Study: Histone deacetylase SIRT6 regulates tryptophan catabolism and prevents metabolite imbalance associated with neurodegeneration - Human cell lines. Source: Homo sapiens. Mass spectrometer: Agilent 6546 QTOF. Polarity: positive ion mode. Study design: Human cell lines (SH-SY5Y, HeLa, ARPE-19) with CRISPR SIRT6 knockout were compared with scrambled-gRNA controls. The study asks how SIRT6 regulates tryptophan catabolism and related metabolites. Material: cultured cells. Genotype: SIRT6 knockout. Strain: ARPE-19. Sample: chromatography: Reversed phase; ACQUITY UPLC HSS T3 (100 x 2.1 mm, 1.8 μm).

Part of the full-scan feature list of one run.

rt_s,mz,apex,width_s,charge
107,897.004,2.3e4,5,-
107,119.083,2.1e4,8,-
107,119.097,1.8e4,9,-
107,424.101,1.7e4,5,-
108,277.977,9.6e4,6,-
108,837.067,7.7e4,8,1
108,770.977,6.6e4,8,1
108,299.959,5.3e4,5,-
108,155.042,5.1e4,5,-
108,242.001,4.3e4,6,-
108,543.075,4.2e4,5,-
108,768.093,4.1e4,4,-
108,565.057,3.7e4,5,-
108,279.974,3.0e4,5,-
108,792.958,3.0e4,8,-
108,301.956,2.1e4,5,-
108,293.951,2.1e4,5,-
108,790.063,1.8e4,21,-
108,403.084,1.7e4,5,-
108,588.044,1.7e4,5,-
109,235.993,1.5e5,6,-
109,748.995,1.5e5,6,1
109,216.009,1.3e5,5,-
109,544.081,1.3e5,5,-
109,963.004,1.1e5,4,-
109,924.043,9.9e4,5,-
109,566.062,8.1e4,5,-
109,946.025,7.2e4,5,-
109,380.116,7.1e4,6,-
109,291.118,6.4e4,5,-
109,439.030,6.1e4,5,-
109,310.112,4.5e4,5,-
109,262.128,3.4e4,5,-
109,407.109,2.9e4,5,-
109,764.968,2.6e4,8,-
109,458.117,2.4e4,5,-
109,742.985,2.1e4,11,-
110,129.018,1.4e5,5,-
110,765.974,1.2e5,5,1
110,252.972,1.0e5,5,-
110,313.064,9.1e4,5,-
110,258.980,7.8e4,5,-
110,175.023,7.5e4,5,-
110,147.028,6.6e4,5,-
110,139.002,6.5e4,5,-
110,958.003,5.1e4,5,-
110,781.948,2.1e4,5,-
110,625.076,1.8e4,9,-
112,230.096,6.7e4,6,-
112,171.026,6.0e4,5,-
112,175.107,5.7e4,6,-
112,787.956,5.3e4,6,-
112,545.958,4.8e4,11,-
112,114.091,2.9e4,5,-
112,809.938,2.3e4,5,-
112,252.077,1.8e4,6,-
113,471.999,1.3e5,5,-
113,724.972,1.0e5,4,-
113,211.987,8.0e4,5,-
113,84.044,8.0e4,6,-
113,978.992,6.4e4,6,1
113,567.939,6.1e4,16,-
113,189.987,5.8e4,5,-
113,233.969,5.7e4,6,-
113,957.012,5.5e4,4,-
113,247.128,5.4e4,5,-
113,216.029,5.3e4,9,-
113,746.954,4.4e4,5,-
113,289.930,4.3e4,11,-
113,247.946,3.8e4,6,-
113,362.985,3.5e4,18,-
113,291.928,3.0e4,8,-
113,104.070,3.0e4,16,-
113,935.030,2.6e4,5,-
113,465.991,2.5e4,5,-
113,134.117,2.4e4,6,-
113,225.964,2.2e4,5,-
114,851.053,1.5e5,5,1
114,895.017,1.5e5,6,1
114,495.082,1.4e5,4,-
114,517.064,1.1e5,5,-
114,916.998,8.5e4,6,-
114,194.048,7.4e4,8,-
114,539.046,6.8e4,6,-
114,317.200,6.7e4,11,1
114,403.996,6.4e4,6,-
114,793.068,6.1e4,4,-
114,286.027,5.7e4,5,-
114,192.961,5.4e4,15,-
114,242.063,5.3e4,5,-
114,227.113,4.9e4,29,-
114,264.045,4.3e4,5,-
114,938.980,4.0e4,10,1
114,561.028,3.1e4,5,-
114,247.016,3.0e4,6,-
114,332.094,2.7e4,15,-
114,262.091,2.6e4,34,-
114,910.991,2.5e4,5,-
114,278.123,2.3e4,8,-
114,150.977,2.3e4,15,-
114,390.130,2.2e4,6,-
114,563.070,2.0e4,5,-
114,147.085,1.8e4,29,-
115,687.109,1.5e5,5,1
115,382.014,1.3e5,5,1
115,709.091,9.9e4,5,-
115,184.058,8.6e4,6,-
115,731.073,6.3e4,5,-
115,582.156,5.7e4,5,-
115,441.153,5.2e4,8,-
115,410.004,4.9e4,13,-
115,162.076,4.0e4,8,-
115,630.069,3.7e4,8,-
115,527.124,3.7e4,5,-
115,184.082,3.4e4,9,-
115,608.088,3.0e4,5,-
115,173.092,2.9e4,6,-
115,541.088,2.7e4,6,-
115,589.043,2.6e4,9,-
115,445.980,1.9e4,8,-
115,775.040,1.7e4,8,-
117,856.055,7.8e4,6,-
117,228.097,6.4e4,6,-
117,714.094,4.4e4,4,-
117,736.076,3.0e4,5,-
117,500.085,3.0e4,6,-
117,652.052,2.5e4,13,-
117,367.143,1.9e4,5,-
118,234.035,1.1e5,5,-
118,450.151,1.0e5,5,-
118,277.061,1.0e5,23,1
118,280.091,9.4e4,20,-
118,395.118,9.3e4,5,-
118,365.035,9.0e4,5,-
118,510.145,7.1e4,5,-
118,565.178,6.4e4,5,-
118,313.150,6.1e4,5,-
118,878.038,6.0e4,6,-
118,394.131,5.2e4,5,-
118,393.025,5.0e4,6,-
118,387.017,4.8e4,5,-
118,172.060,4.7e4,5,-
118,900.019,3.6e4,8,1
118,429.001,3.0e4,5,-
118,922.001,2.8e4,5,-
118,317.217,2.5e4,5,-
118,164.037,2.4e4,5,-
118,155.081,1.8e4,6,-
118,450.983,1.7e4,10,-
119,744.081,1.5e5,6,1
119,372.544,7.4e4,6,2
119,383.535,7.2e4,6,-
119,444.031,6.0e4,14,-
119,443.166,2.6e4,13,-
120,788.045,1.5e5,6,1
120,810.027,8.9e4,6,1
120,466.012,7.5e4,13,1
120,175.119,7.4e4,35,-
120,487.994,5.1e4,8,-
120,206.152,4.6e4,10,-
120,867.986,4.4e4,5,-
120,201.160,3.9e4,5,-
120,493.974,3.7e4,6,-
120,146.165,3.3e4,14,-
120,328.131,3.2e4,5,-
120,222.029,2.5e4,13,-
120,509.976,2.5e4,8,-
120,650.944,2.4e4,13,-
120,250.920,2.1e4,13,-
120,215.223,2.1e4,15,-
120,180.087,2.0e4,8,-
120,869.983,1.8e4,9,-
122,595.930,1.1e5,16,-
122,129.102,1.1e5,6,-
122,229.118,1.0e5,5,-
122,219.026,7.4e4,11,-
122,169.058,5.7e4,18,-
122,653.888,5.1e4,10,-
122,120.065,4.6e4,34,-
122,263.026,4.0e4,11,-
122,174.087,3.9e4,5,-
122,162.121,3.0e4,21,-
122,279.229,2.5e4,13,-
122,637.135,2.3e4,5,-
122,711.846,2.2e4,10,-
122,307.260,1.8e4,13,-
122,551.933,1.7e4,5,-
123,96.922,1.6e5,11,-
123,170.117,1.4e5,6,-
123,140.903,1.2e5,10,-
123,148.004,9.5e4,13,-
123,196.865,7.2e4,10,-
123,198.862,6.9e4,10,-
123,283.069,6.9e4,10,-
123,98.919,6.9e4,11,-
123,256.820,6.7e4,10,-
123,606.919,6.1e4,10,1
123,192.024,5.9e4,10,-
123,130.086,5.6e4,5,-
123,254.823,5.5e4,8,-
123,122.081,5.5e4,11,-
123,142.938,4.8e4,14,-
123,169.986,4.6e4,10,-
123,314.779,3.1e4,9,-
123,258.817,3.1e4,9,-
123,112.895,2.9e4,9,-
123,102.091,2.5e4,5,-
123,154.880,2.5e4,9,-
123,272.794,2.5e4,8,-
123,264.013,2.4e4,10,-
123,372.737,2.2e4,8,-
123,249.982,2.2e4,9,-
123,191.040,2.1e4,9,-
123,312.782,2.0e4,8,-
123,218.987,2.0e4,6,-
123,316.776,2.0e4,8,-
123,214.836,2.0e4,9,-
123,655.886,2.0e4,10,-
123,232.024,2.0e4,6,-
123,142.900,1.9e4,9,-
123,114.060,1.9e4,14,-
123,270.797,1.8e4,8,-
123,271.964,1.8e4,8,-
123,318.969,1.8e4,9,-
124,82.945,1.4e5,10,-
124,233.042,8.4e4,5,-
124,347.024,8.4e4,5,-
124,211.144,6.7e4,5,-
124,246.181,5.1e4,6,-
124,242.063,4.9e4,6,-
124,369.006,4.3e4,5,-
124,164.920,3.4e4,11,-
124,240.109,2.9e4,24,-
124,640.854,2.8e4,10,-
124,206.893,2.6e4,6,-
124,200.859,2.5e4,9,-
124,618.871,2.4e4,10,-
124,269.160,2.3e4,5,-
124,197.005,2.3e4,6,-
124,628.901,2.2e4,9,-
124,212.838,2.0e4,9,-
124,163.060,1.9e4,19,-
125,189.073,7.9e4,5,-
125,188.175,7.8e4,13,-
125,90.976,4.0e4,9,-
125,126.022,3.9e4,20,-
125,102.055,3.0e4,21,-
125,151.035,3.0e4,10,-
125,620.934,2.9e4,6,-
125,527.954,2.4e4,11,-
125,261.011,2.4e4,10,-
125,148.935,2.1e4,6,-
127,216.030,1.5e5,6,-
127,196.073,1.5e5,5,-
127,612.070,1.5e5,5,1
127,164.070,1.4e5,5,-
127,634.052,1.3e5,5,-
127,170.042,9.3e4,14,-
127,590.088,8.8e4,6,1
127,130.602,6.3e4,8,-
127,199.032,4.2e4,5,-
127,152.070,4.0e4,6,-
127,176.037,3.5e4,5,-
127,165.075,3.2e4,15,-
127,245.112,3.2e4,4,-
127,166.072,2.9e4,4,-
127,248.076,2.9e4,6,-
127,250.085,2.6e4,5,-
127,505.972,2.4e4,13,-
127,124.038,2.4e4,6,-
127,482.190,2.3e4,6,-
127,147.113,2.2e4,26,-
128,178.992,9.1e4,5,-
128,260.196,6.8e4,8,-
128,724.053,4.7e4,5,-
128,277.102,3.1e4,5,-
128,188.128,3.0e4,5,-
128,806.046,2.5e4,4,-
128,855.132,2.3e4,4,-
129,702.071,1.5e5,6,-
129,157.011,1.1e5,5,-
129,286.139,4.6e4,5,-
129,102.999,4.1e4,5,-
130,192.032,1.4e5,5,-
130,162.076,1.0e5,8,-
130,356.184,8.2e4,4,-
130,191.048,8.2e4,5,-
132,361.182,1.5e5,5,-
132,130.086,1.2e5,6,-
132,186.112,9.8e4,5,-
132,119.083,6.4e4,8,-
132,280.138,5.2e4,5,-
133,168.065,1.0e5,6,-
133,200.175,8.3e4,8,-
133,158.117,6.0e4,5,-
133,102.128,4.4e4,5,-
133,439.155,4.0e4,6,-
133,406.181,3.5e4,5,-
133,133.060,2.5e4,8,-
133,226.105,2.2e4,9,-
134,320.090,1.5e5,6,1
134,357.128,1.5e5,5,-
134,104.053,1.4e5,6,-
134,591.182,1.2e5,6,-
134,405.208,1.1e5,5,1
134,450.161,1.1e5,5,-
134,215.139,1.0e5,8,-
134,179.048,9.4e4,6,-
134,175.107,8.7e4,8,-
134,148.042,8.1e4,6,-
134,278.124,7.6e4,6,-
134,247.140,7.5e4,5,-
134,189.087,7.1e4,6,-
134,371.144,6.8e4,5,-
134,246.144,6.4e4,10,-
134,311.123,6.4e4,4,-
134,503.150,6.0e4,5,-
134,202.180,5.5e4,5,-
134,183.113,5.4e4,6,-
134,297.057,5.4e4,8,-
134,486.171,5.4e4,5,-
134,233.149,5.1e4,6,-
134,363.154,4.7e4,6,-
134,385.128,4.6e4,6,-
134,627.173,4.6e4,6,-
134,192.102,4.4e4,6,-
134,260.160,4.4e4,6,-
134,950.251,4.4e4,5,-
134,282.119,4.4e4,6,-
134,308.337,4.1e4,6,-
134,208.063,3.9e4,6,-
134,129.052,3.9e4,11,-
134,139.050,3.8e4,5,-
134,183.094,3.4e4,6,-
134,422.176,3.0e4,6,-
134,123.044,3.0e4,5,-
134,375.197,2.7e4,8,-
134,158.045,2.6e4,13,-
134,152.070,2.6e4,10,-
134,420.196,2.4e4,5,-
134,233.059,2.3e4,6,-
134,286.248,2.2e4,6,-
134,172.040,2.1e4,11,-
134,318.165,2.1e4,6,-
134,373.084,2.0e4,5,-
134,160.108,2.0e4,5,-
134,290.134,2.0e4,6,-
136,268.104,1.5e5,8,-
136,219.097,1.3e5,6,-
136,137.046,1.1e5,11,-
136,190.071,1.0e5,8,-
136,305.097,1.0e5,9,1
136,262.128,7.5e4,8,-
136,667.166,7.3e4,8,1
136,653.129,5.2e4,8,-
136,313.175,5.0e4,5,-
136,227.139,3.3e4,8,-
136,366.132,2.9e4,5,-
136,270.144,2.4e4,10,-
136,184.058,2.3e4,10,-
137,436.192,1.4e5,5,-
137,401.213,9.6e4,6,-
137,212.053,9.2e4,9,-
137,322.076,9.0e4,10,1
137,651.141,9.0e4,6,1
137,546.189,8.9e4,8,1
137,709.177,8.5e4,5,-
137,294.154,8.3e4,9,-
137,964.204,7.8e4,6,1
137,634.162,6.3e4,6,-
137,651.114,6.2e4,6,1
137,966.216,5.1e4,5,-
137,308.583,4.8e4,10,-
137,206.117,4.6e4,5,-
137,180.101,4.4e4,6,-
137,324.128,3.8e4,5,-
137,241.079,3.5e4,9,-
137,491.156,2.7e4,8,-
137,420.179,2.7e4,8,-
137,123.063,2.4e4,25,-
137,815.085,2.1e4,10,-
137,342.072,1.8e4,5,-
137,956.210,1.8e4,5,-
138,657.122,1.4e5,8,1
138,327.079,1.3e5,8,1
138,659.136,1.1e5,6,1
138,204.063,9.4e4,13,-
138,221.092,8.7e4,5,-
138,681.118,5.9e4,6,-
138,291.069,4.9e4,9,-
138,364.116,4.6e4,6,-
138,859.048,4.6e4,9,-
138,837.066,3.9e4,9,-
138,306.080,3.7e4,9,-
138,488.234,3.3e4,6,-
138,612.127,3.3e4,6,-
138,527.102,3.2e4,5,-
138,986.186,2.5e4,9,-
138,458.229,2.5e4,6,-
138,673.123,2.2e4,5,-
